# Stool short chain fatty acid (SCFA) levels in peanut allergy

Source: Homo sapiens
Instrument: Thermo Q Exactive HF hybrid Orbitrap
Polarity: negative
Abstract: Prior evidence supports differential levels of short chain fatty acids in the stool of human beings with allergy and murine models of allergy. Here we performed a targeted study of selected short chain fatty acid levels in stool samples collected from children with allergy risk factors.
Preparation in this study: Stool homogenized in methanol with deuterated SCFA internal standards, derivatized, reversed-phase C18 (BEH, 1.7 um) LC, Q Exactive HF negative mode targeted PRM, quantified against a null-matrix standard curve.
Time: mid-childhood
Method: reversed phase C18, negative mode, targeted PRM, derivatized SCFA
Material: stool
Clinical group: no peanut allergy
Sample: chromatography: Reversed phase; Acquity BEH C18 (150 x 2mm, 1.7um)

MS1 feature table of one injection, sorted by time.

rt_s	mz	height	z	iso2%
519	378.1470	1.0e4	-	-
519	162.0185	7.4e3	-	-
519	295.8812	6.7e3	-	-
519	155.8729	6.1e3	-	-
520	299.1318	6.5e3	-	-
520	252.9961	1.5e4	-	-
520	415.0594	8.3e3	-	-
520	169.0495	6.5e3	-	-
520	189.0759	6.1e3	-	-
520	397.1296	1.0e4	-	-
521	345.9011	1.0e4	-	-
521	355.1113	7.5e3	-	-
521	237.8969	7.2e3	-	-
521	274.9598	6.8e3	-	-
521	200.1283	6.2e3	-	-
521	186.1125	6.2e3	-	-
522	269.0557	1.2e4	-	-
522	439.1403	8.6e3	-	-
522	235.9896	7.2e3	-	-
522	417.1161	1.4e4	-	-
522	409.1297	1.1e4	-	-
522	322.8925	6.2e3	-	-
522	309.8696	6.4e3	-	-
523	257.8186	1.3e4	-	-
523	267.8475	1.2e4	-	-
523	170.8321	7.3e3	-	-
523	239.9344	7.2e3	-	-
523	181.0859	6.7e3	-	-
523	236.1034	6.7e3	-	-
523	345.1544	6.6e3	-	-
523	373.1497	1.8e4	-	-
523	174.9953	1.5e4	-	-
523	329.1600	7.6e3	-	-
523	190.8873	6.2e3	-	-
523	162.8379	6.3e3	-	-
524	198.0923	2.5e4	-	-
524	174.9973	1.1e4	-	-
524	377.8664	6.7e3	-	-
524	245.1024	6.8e3	-	-
524	259.0132	6.1e3	-	-
524	361.2016	8.9e3	-	-
524	273.1340	8.8e3	-	-
525	183.0264	6.7e3	-	-
525	358.1770	2.6e4	-	-
525	269.1390	7.7e3	-	-
526	425.1611	1.9e4	-	-
526	437.8479	6.5e3	-	-
526	433.8702	1.7e4	-	-
526	182.1372	1.3e4	-	-
526	235.8608	8.2e3	-	-
526	231.0867	7.5e3	-	-
526	213.1124	1.1e4	-	-
526	352.9116	7.0e3	-	-
526	185.0421	6.5e3	-	-
526	222.9054	6.1e3	-	-
527	203.0554	6.7e3	-	-
527	154.9893	6.5e3	-	-
527	218.8733	6.2e3	-	-
527	174.0009	9.0e3	-	-
527	168.9478	6.1e3	-	-
527	236.0670	7.3e3	-	-
527	237.9554	6.6e3	-	-
528	432.8646	7.7e3	-	-
528	271.1547	1.1e4	-	-
529	167.9737	6.4e3	-	-
529	162.8922	7.6e3	-	-
529	212.9100	6.8e3	-	-
529	215.0090	1.6e4	-	-
529	345.1701	1.1e4	-	-
529	267.8724	9.8e3	-	-
529	235.9900	8.7e3	-	-
529	385.1323	6.7e3	-	-
529	327.9734	6.1e3	-	-
529	309.8560	6.1e3	-	-
529	153.8673	6.1e3	-	-
529	174.9961	1.7e4	-	-
529	199.8987	1.2e4	-	-
529	369.1372	8.3e3	-	-
529	265.9101	8.1e3	-	-
530	227.1281	1.2e4	-	-
530	349.1086	1.4e4	-	-
530	373.9045	6.5e3	-	-
530	358.1407	2.6e4	-	-
530	416.2286	1.1e4	-	-
530	307.1183	8.0e3	-	-
530	359.1332	6.5e3	-	-
531	353.1423	2.1e4	-	-
531	329.1226	6.4e3	-	-
531	425.1248	1.6e4	-	-
531	382.8607	7.0e3	-	-
531	182.9204	6.7e3	-	-
531	259.9088	6.5e3	-	-
531	222.9054	6.5e3	-	-
531	181.0859	6.2e3	-	-
531	472.1580	1.9e4	-	-
531	180.9293	9.7e3	-	-
531	365.8883	7.9e3	-	-
532	174.9146	1.3e4	-	-
532	365.1035	7.1e3	-	-
532	235.8616	6.8e3	-	-
532	257.1389	2.3e4	-	-
532	430.9277	6.7e3	-	-
532	252.8829	7.2e3	-	-
533	187.9408	6.6e3	-	-
534	174.9133	1.3e4	-	-
534	165.9295	6.9e3	-	-
534	159.1014	2.0e4	-	-
534	322.1404	1.8e4	-	-
534	265.8504	1.8e4	-	-
534	449.1223	7.1e3	-	-
534	187.0601	6.6e3	-	-
534	277.9059	6.4e3	-	-
534	276.1600	6.1e3	-	-
534	181.9729	1.3e4	-	-
534	377.2177	7.6e3	-	-
534	202.9601	6.7e3	-	-
534	315.8769	6.7e3	-	-
534	259.1182	6.1e3	-	-
535	339.1629	1.8e4	-	-
535	257.1754	9.1e3	-	-
535	400.9088	8.2e3	-	-
535	307.9221	6.2e3	-	-
535	180.0292	1.2e4	-	-
535	239.9344	7.7e3	-	-
535	337.8885	7.1e3	-	-
535	425.1612	1.8e4	-	-
536	360.8573	9.5e3	-	-
536	221.9021	9.1e3	-	-
536	247.8896	6.9e3	-	-
536	267.8864	6.4e3	-	-
536	225.9149	6.3e3	-	-
536	469.1083	9.4e3	-	-
536	162.0185	7.1e3	-	-
536	361.2016	9.5e3	-	-
537	324.1721	1.2e4	-	-
537	359.1700	9.4e3	-	-
537	365.8884	7.4e3	-	-
537	358.1771	2.7e4	-	-
537	439.1402	1.3e4	-	-
537	231.0868	6.1e3	-	-
537	277.9060	6.1e3	-	-
537	371.1166	1.5e4	-	-
537	181.9308	7.1e3	-	-
537	459.8837	6.8e3	-	-
537	314.1683	8.9e3	-	-
537	312.9349	6.9e3	-	-
538	322.8863	1.5e4	-	-
538	247.0737	7.1e3	-	-
538	305.0979	1.8e4	-	-
538	285.1339	7.3e3	-	-
538	464.8780	7.0e3	-	-
538	324.9421	6.9e3	-	-
538	176.0997	1.1e4	-	-
538	365.0024	1.0e4	-	-
538	183.9135	6.6e3	-	-
539	363.0050	1.5e4	-	-
539	174.9972	1.4e4	-	-
539	259.1547	1.1e4	-	-
539	304.0879	9.8e3	-	-
539	267.1115	8.2e3	-	-
539	173.1173	7.7e3	-	-
539	383.1425	7.0e3	-	-
539	299.0809	6.8e3	-	-
539	411.1456	6.7e3	-	-
539	402.0890	9.0e3	-	-
539	244.0875	7.6e3	-	-
539	245.1025	6.1e3	-	-
539	244.9848	7.3e3	-	-
539	344.1438	1.1e4	-	-
539	273.1704	7.9e3	-	-
540	199.8987	1.1e4	-	-
540	244.8970	7.2e3	-	-
540	235.9945	7.0e3	-	-
540	159.9807	7.1e3	-	-
541	268.0757	8.3e3	-	-
541	235.8608	8.3e3	-	-
541	259.9089	7.3e3	-	-
541	385.1323	7.2e3	-	-
541	155.8729	7.0e3	-	-
541	247.8896	6.8e3	-	-
541	163.9402	6.5e3	-	-
541	252.8830	6.2e3	-	-
541	409.1297	2.8e4	1	-
541	174.9138	1.7e4	-	-
541	237.8970	6.8e3	-	-
541	477.1171	7.4e3	-	-
541	175.0600	6.3e3	-	-
541	357.1547	6.1e3	-	-
541	244.8876	6.6e3	-	-
541	173.0445	6.2e3	-	-
542	312.1353	7.0e3	-	-
542	327.1905	6.9e3	-	-
542	371.1892	6.6e3	-	-
543	367.1579	1.4e4	-	-
543	215.0090	1.7e4	-	-
543	167.1066	7.1e3	-	-
543	449.1223	6.6e3	-	-
543	183.9135	6.4e3	-	-
544	169.8326	9.1e3	-	-
544	369.1737	8.0e3	-	-
544	229.9004	6.9e3	-	-
544	182.9204	6.3e3	-	-
544	328.1300	8.6e3	-	-
545	425.1612	1.8e4	-	-
545	209.0117	8.1e3	-	-
545	437.8479	6.9e3	-	-
545	383.1357	1.4e4	-	-
545	344.9785	9.1e3	-	-
545	212.9101	7.4e3	-	-
545	219.9493	7.0e3	-	-
545	244.9390	6.4e3	-	-
545	279.9542	6.4e3	-	-
545	347.0720	6.3e3	-	-
546	242.8743	1.2e4	-	-
546	470.1423	1.0e4	-	-
546	365.8884	9.3e3	-	-
546	411.8931	7.3e3	-	-
546	259.1183	7.0e3	-	-
546	295.1004	6.6e3	-	-
546	320.8706	6.4e3	-	-
546	244.8876	6.2e3	-	-
547	286.9078	1.1e4	-	-
547	283.1336	1.1e4	-	-
547	393.0987	8.4e3	-	-
547	369.1913	7.1e3	-	-
547	261.8505	1.6e4	-	-
547	309.8696	6.8e3	-	-
547	318.8743	1.2e4	-	-
547	176.8830	1.2e4	-	-
547	191.0704	7.2e3	-	-
547	366.9302	6.2e3	-	-
547	171.1016	6.1e3	-	-
548	461.1588	9.6e3	-	-
548	235.9945	8.1e3	-	-
548	380.1590	6.4e3	-	-
548	222.0513	1.6e4	-	-
548	168.9191	7.7e3	-	-
548	239.1283	9.4e3	-	-
548	339.1444	7.0e3	-	-
548	267.8864	6.5e3	-	-
549	151.0388	1.7e4	-	-
549	315.1436	1.2e4	-	-
549	324.1753	1.1e4	-	-
549	319.8887	6.7e3	-	-
549	199.8987	1.3e4	-	-
549	322.8926	7.4e3	-	-
549	201.0759	7.2e3	-	-
549	362.9020	6.6e3	-	-
549	449.1223	6.4e3	-	-
549	415.1369	1.4e4	-	-
549	263.8889	8.1e3	-	-
550	287.1496	6.2e3	-	-
550	341.1600	2.1e4	-	-
550	285.1162	2.0e4	-	-
550	339.1266	2.0e4	-	-
550	379.1192	1.8e4	-	-
550	408.2235	9.5e3	-	-
550	371.1893	6.2e3	-	-
550	200.1283	7.6e3	-	-
550	231.1595	7.0e3	-	-
550	175.0601	6.7e3	-	-
550	229.1439	6.1e3	-	-
551	160.9343	1.3e4	-	-
551	237.1005	9.9e3	-	-
551	154.9893	8.9e3	-	-
551	275.9056	7.5e3	-	-
551	174.9136	1.7e4	-	-
551	386.8618	8.5e3	-	-
551	247.8895	6.4e3	-	-
551	327.1796	1.9e4	-	-
551	152.0341	9.6e3	-	-
551	313.1280	8.4e3	-	-
551	266.9941	7.1e3	-	-
551	332.9944	6.9e3	-	-
552	257.1754	8.1e3	-	-
552	394.1745	1.1e4	-	-
552	178.8142	9.7e3	-	-
552	203.0555	8.9e3	-	-
552	339.1093	2.3e4	-	-
552	328.1301	9.4e3	-	-
552	314.9235	8.4e3	-	-
552	367.9058	7.0e3	-	-
552	373.9046	7.0e3	-	-
552	255.1596	6.7e3	-	-
552	273.9179	1.1e4	-	-
552	407.1868	6.9e3	-	-
552	319.8887	6.7e3	-	-
553	335.1472	2.2e4	-	-
553	201.9052	1.9e4	-	-
553	269.0849	1.7e4	-	-
553	299.1317	9.9e3	-	-
553	228.9595	9.4e3	-	-
553	329.8379	8.6e3	-	-
553	403.1348	8.1e3	-	-
553	239.0532	8.1e3	-	-
553	332.9217	1.6e4	-	-
553	308.2516	1.2e4	-	-
553	209.0844	1.7e4	-	-
553	180.9290	1.4e4	-	-
554	349.0807	2.5e4	-	-
554	415.0727	2.5e4	-	-
554	359.1404	2.3e4	-	-
554	421.0805	1.9e4	-	-
555	457.0636	2.8e4	-	-
555	343.9056	2.6e4	-	-
555	448.0412	2.3e4	-	-
555	339.0524	2.2e4	-	-
555	208.9326	2.1e4	-	-
555	174.9961	2.0e4	-	-
555	284.1309	2.3e4	-	-
555	298.9429	2.2e4	-	-
555	283.0498	2.2e4	-	-
555	283.2194	1.9e4	-	-
555	345.0563	1.7e4	-	-
555	345.0851	1.6e4	-	-
555	346.0459	1.4e4	-	-
555	162.9113	1.0e4	-	-
555	343.0586	2.6e4	-	-
555	321.1759	2.2e4	-	-
555	229.1648	1.8e4	-	-
555	227.0377	1.5e4	-	-
555	420.9059	1.4e4	-	-
556	394.8910	1.7e4	-	-
556	160.9142	1.6e4	-	-
556	389.0764	2.5e4	-	-
556	210.9362	1.8e4	-	-
556	341.0443	1.3e4	-	-
557	201.1487	1.2e4	-	-
557	224.8823	1.2e4	-	-
557	180.8986	1.1e4	-	-
557	185.0057	1.1e4	-	-
557	241.1351	2.2e4	-	-
557	241.8915	2.1e4	-	-
557	278.1178	1.7e4	-	-
557	226.1099	1.6e4	-	-
557	375.8773	1.4e4	-	-
557	209.9181	1.3e4	-	-
557	318.8743	1.3e4	-	-
557	426.8476	8.6e3	-	-
557	239.1283	7.6e3	-	-
557	325.1653	7.5e3	-	-
557	208.9337	1.9e4	-	-
557	353.1424	1.6e4	-	-
557	297.1162	1.5e4	-	-
557	362.8742	1.1e4	-	-
557	315.1436	9.7e3	-	-
558	352.8532	2.2e4	-	-
558	329.1425	1.7e4	-	-
558	175.9676	1.6e4	-	-
558	160.9343	1.6e4	-	-
558	241.8819	1.2e4	-	-
558	178.8143	1.1e4	-	-
558	385.9383	1.0e4	-	-
558	292.9864	9.4e3	-	-
558	275.0745	7.4e3	-	-
558	200.1283	6.6e3	-	-
558	164.0454	6.4e3	-	-
558	172.0968	1.7e4	-	-
558	359.8706	1.4e4	-	-
558	321.9033	1.4e4	-	-
558	176.8162	1.1e4	-	-
558	294.9845	9.6e3	-	-
558	162.8922	7.3e3	-	-
558	255.1233	7.2e3	-	-
558	349.9369	2.3e4	-	-
558	230.8993	2.2e4	-	-
558	311.0955	8.3e3	-	-
558	247.8895	7.9e3	-	-
558	322.9037	7.1e3	-	-
558	266.9941	6.1e3	-	-
558	208.0607	1.4e4	-	-
558	237.1006	1.3e4	-	-
558	243.1232	1.2e4	-	-
558	221.9021	8.8e3	-	-
558	400.9087	7.9e3	-	-
558	384.8840	7.5e3	-	-
559	265.1475	1.3e4	-	-
559	361.1289	1.1e4	-	-
559	255.0327	9.2e3	-	-
559	310.8616	7.6e3	-	-
559	245.1025	7.5e3	-	-
559	185.0421	6.5e3	-	-
559	255.8215	1.2e4	-	-
559	324.8818	1.2e4	-	-
559	212.1001	7.3e3	-	-
559	183.0264	7.1e3	-	-
559	159.9807	6.8e3	-	-
559	203.0554	6.5e3	-	-
559	433.0928	6.2e3	-	-
559	383.1107	1.6e4	-	-
559	152.0341	1.1e4	-	-
559	304.0911	1.0e4	-	-
559	286.9694	9.3e3	-	-
559	402.8982	7.5e3	-	-
559	265.8505	1.7e4	-	-
559	265.8895	1.6e4	-	-
559	293.8844	1.5e4	-	-
559	332.9943	9.2e3	-	-
559	215.0917	8.8e3	-	-
559	154.9893	8.0e3	-	-
